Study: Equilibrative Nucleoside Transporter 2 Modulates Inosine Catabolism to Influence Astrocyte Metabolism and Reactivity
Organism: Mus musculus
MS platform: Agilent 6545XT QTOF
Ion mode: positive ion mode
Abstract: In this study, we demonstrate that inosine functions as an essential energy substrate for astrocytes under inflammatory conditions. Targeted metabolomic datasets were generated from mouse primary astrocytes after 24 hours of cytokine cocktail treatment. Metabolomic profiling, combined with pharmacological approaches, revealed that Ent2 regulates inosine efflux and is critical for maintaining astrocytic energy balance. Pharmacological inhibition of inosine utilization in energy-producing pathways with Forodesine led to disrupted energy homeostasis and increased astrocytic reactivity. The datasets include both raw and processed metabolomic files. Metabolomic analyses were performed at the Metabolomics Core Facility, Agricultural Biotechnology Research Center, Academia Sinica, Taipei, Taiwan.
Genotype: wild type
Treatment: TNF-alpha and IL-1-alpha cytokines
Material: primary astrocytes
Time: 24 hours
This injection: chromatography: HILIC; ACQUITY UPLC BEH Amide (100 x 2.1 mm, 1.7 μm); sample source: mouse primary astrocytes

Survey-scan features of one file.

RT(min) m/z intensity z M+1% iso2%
1.45 109.064 4.8e2 - - -
1.45 83.085 2.6e2 - - -
1.46 257.971 9.6e2 - - -
1.46 116.071 3.6e2 - - -
1.46 198.121 2.8e2 - - -
1.47 368.015 1.4e3 - - -
1.47 252.157 6.3e2 - - -
1.47 404.087 3.4e2 - - -
1.47 135.081 3.3e2 - - -
1.48 128.070 1.2e3 - - -
1.48 104.071 1.2e3 - - -
1.48 283.949 1.0e3 - - -
1.48 222.112 4.8e2 - - -
1.48 96.044 3.7e2 - - -
1.48 83.049 5.3e2 - - -
1.48 383.989 3.6e2 - - -
1.48 336.974 2.9e2 - - -
1.49 300.968 1.0e3 - - -
1.49 421.328 4.7e2 - - -
1.49 327.179 3.7e2 - - -
1.49 308.139 3.0e2 - - -
1.50 134.081 1.4e3 - - -
1.50 88.076 4.8e2 - - -
1.50 467.245 4.6e2 - - -
1.50 371.264 3.4e2 - - -
1.51 241.030 6.0e2 - - -
1.51 263.012 4.9e2 - - -
1.51 306.977 4.2e2 - - -
1.51 98.071 3.2e2 - - -
1.52 322.949 4.3e2 - - -
1.52 85.910 2.9e2 - - -
1.52 157.086 2.7e2 - - -
1.53 85.028 3.5e2 - - -
1.55 113.115 3.8e2 - - -
1.56 208.100 2.7e2 - - -
1.58 143.029 4.2e2 - - -
1.58 132.101 7.1e2 - - -
1.58 302.195 5.2e2 - - -
1.58 73.084 5.2e2 - - -
1.59 160.901 8.4e2 - - -
1.59 198.148 5.6e2 - - -
1.60 144.085 9.4e2 - - -
1.60 157.169 4.5e2 - - -
1.61 80.050 9.3e2 - - -
1.61 200.094 8.5e2 - - -
1.61 112.095 3.3e2 - - -
1.62 99.055 4.5e2 - - -
1.62 149.081 3.1e2 - - -
1.63 98.060 3.8e2 - - -
1.63 84.045 9.7e2 - - -
1.63 168.065 7.4e2 - - -
1.63 157.086 4.3e2 - - -
1.64 130.086 4.7e2 - - -
1.65 167.106 8.5e2 - - -
1.65 288.288 3.3e2 - - -
1.66 137.096 6.0e2 - - -
1.68 169.085 6.5e2 - - -
1.68 75.092 3.0e2 - - -
1.69 123.116 3.5e2 - - -
1.70 82.040 3.2e2 - - -
1.70 110.059 3.2e2 - - -
1.70 179.105 3.1e2 - - -
1.71 251.981 4.4e2 - - -
1.72 200.037 7.9e2 - - -
1.72 235.019 5.4e2 - - -
1.72 241.002 4.5e2 - - -
1.72 262.981 3.3e2 - - -
1.73 250.891 3.4e2 - - -
1.73 195.122 3.3e2 - - -
1.76 74.096 3.3e2 - - -
1.77 197.103 1.3e3 - - -
1.77 223.976 7.8e2 - - -
1.77 93.070 5.9e2 - - -
1.77 182.031 4.6e2 - - -
1.77 85.065 4.2e2 - - -
1.77 103.955 1.3e3 - - -
1.78 196.082 8.2e2 - - -
1.78 317.200 4.5e2 - - -
1.79 86.070 4.2e2 - - -
1.79 179.138 3.4e2 - - -
1.79 210.133 2.9e2 - - -
1.80 466.220 4.7e2 - - -
1.81 116.071 6.2e2 - - -
1.81 181.123 3.9e2 - - -
1.81 169.133 3.1e2 - - -
1.82 105.954 5.2e2 - - -
1.82 370.105 3.6e2 - - -
1.83 110.096 7.2e2 - - -
1.83 198.196 6.8e2 - - -
1.83 155.070 4.2e2 - - -
1.84 122.081 1.4e3 - - -
1.84 247.074 4.5e2 - - -
1.84 196.143 4.1e2 - - -
1.85 226.082 1.3e3 - - -
1.85 175.002 3.7e2 - - -
1.85 179.117 3.3e2 - - -
1.86 118.122 7.7e2 - - -
1.86 96.922 6.8e2 - - -
1.86 55.054 5.0e2 - - -
1.86 83.085 4.4e2 - - -
